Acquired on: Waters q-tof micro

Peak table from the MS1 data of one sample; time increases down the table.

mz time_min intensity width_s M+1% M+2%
506.360 5.33 1.5e3 2 - -
1192.403 5.33 4.0e3 4 - -
337.274 5.33 2.4e3 5 37 -
808.600 5.33 1.4e3 2 - -
1192.905 5.33 1.9e3 2 42 -
759.567 5.34 2.3e3 3 - -
740.559 5.34 2.5e3 2 - -
790.083 5.34 1.8e3 3 - -
838.562 5.34 1.4e3 2 - -
629.551 5.34 9.4e3 3 40 -
789.140 5.34 8.7e3 2 - -
789.290 5.34 6.3e3 2 - -
385.272 5.34 1.5e3 3 - -
789.936 5.34 1.4e3 2 48 -
773.576 5.35 3.9e3 3 - -
1191.401 5.35 3.0e3 3 128 -
789.887 5.35 2.2e3 2 - -
790.282 5.35 1.5e3 3 - -
789.445 5.35 2.2e3 6 - -
811.097 5.35 1.9e3 3 38 -
1192.891 5.35 1.8e3 3 - -
807.587 5.35 1.8e3 2 - -
846.649 5.35 9.8e3 4 - -
773.624 5.35 2.8e3 2 - -
732.549 5.37 2.0e3 2 - -
777.565 5.37 1.6e3 3 - -
833.652 5.37 7.0e3 6 - -
895.572 5.37 1.6e3 2 - -
781.605 5.38 6.3e3 3 - -
847.649 5.38 5.0e3 3 - -
878.590 5.38 1.0e4 5 53 21
768.582 5.38 3.6e3 4 - -
813.606 5.38 3.3e3 7 - -
834.653 5.39 4.0e3 5 - -
801.561 5.39 3.1e3 3 - -
818.575 5.39 3.0e3 4 - -
814.548 5.39 2.2e3 7 - -
873.692 5.39 1.5e3 2 - -
809.623 5.39 1.5e3 4 - -
807.634 5.39 5.4e3 3 - -
757.590 5.39 5.1e3 5 - -
758.573 5.39 4.3e3 3 - -
793.545 5.39 1.9e3 3 - -
838.551 5.39 1.7e3 5 - -
844.611 5.39 4.1e3 3 - -
731.578 5.39 2.5e3 5 - -
888.598 5.39 1.5e3 2 - -
852.587 5.40 9.5e3 3 54 -
548.540 5.40 7.9e3 2 41 10
848.630 5.40 7.6e3 3 67 26
904.604 5.40 4.7e3 3 60 -
874.663 5.40 3.6e3 2 60 22
916.680 5.40 3.1e3 3 63 -
604.514 5.40 2.1e3 1 30 -
338.340 5.40 1.7e3 3 - -
862.631 5.40 1.2e4 4 53 -
730.574 5.40 4.7e3 6 - -
149.024 5.40 2.9e3 5 - -
839.643 5.40 2.2e3 2 - -
835.660 5.40 1.6e3 3 - -
601.519 5.40 1.4e3 3 - -
844.593 5.41 4.5e3 2 - -
588.535 5.41 3.2e3 2 51 -
338.344 5.41 2.1e3 2 31 -
102.128 5.41 2.0e3 5 - -
930.618 5.41 1.8e3 3 57 -
888.626 5.41 1.7e3 2 - -
641.512 5.42 6.3e3 2 41 -
846.664 5.42 4.0e3 1 - -
795.574 5.42 3.9e3 2 - -
551.377 5.42 3.5e3 4 26 -
818.657 5.42 2.6e3 2 - -
890.658 5.42 2.0e3 4 62 -
683.502 5.42 2.0e3 2 - -
782.604 5.42 1.2e4 4 41 -
657.487 5.42 4.9e3 2 41 -
852.652 5.42 4.4e3 1 60 16
888.647 5.42 3.3e3 2 40 -
802.563 5.42 3.1e3 2 - -
708.512 5.42 1.9e3 3 - -
619.531 5.42 3.6e3 2 53 -
806.602 5.42 3.6e3 2 - -
667.530 5.42 3.4e3 1 40 -
890.666 5.42 2.4e3 3 53 -
812.537 5.42 1.7e3 5 63 -
363.289 5.42 1.7e3 2 - -
889.639 5.42 1.6e3 3 - -
636.557 5.43 8.7e3 3 49 11
551.879 5.43 2.2e3 4 - -
845.596 5.43 1.9e3 2 - -
816.557 5.43 1.6e3 4 - -
794.571 5.43 8.4e3 3 - -
776.552 5.43 7.8e3 3 58 37
662.572 5.43 5.0e3 3 47 23
824.599 5.43 3.7e3 2 - -
792.590 5.43 3.7e3 3 - -
766.572 5.43 3.5e3 2 56 -
792.545 5.43 2.4e3 1 - -
645.548 5.43 2.1e3 1 - -
803.575 5.43 2.0e3 2 - -
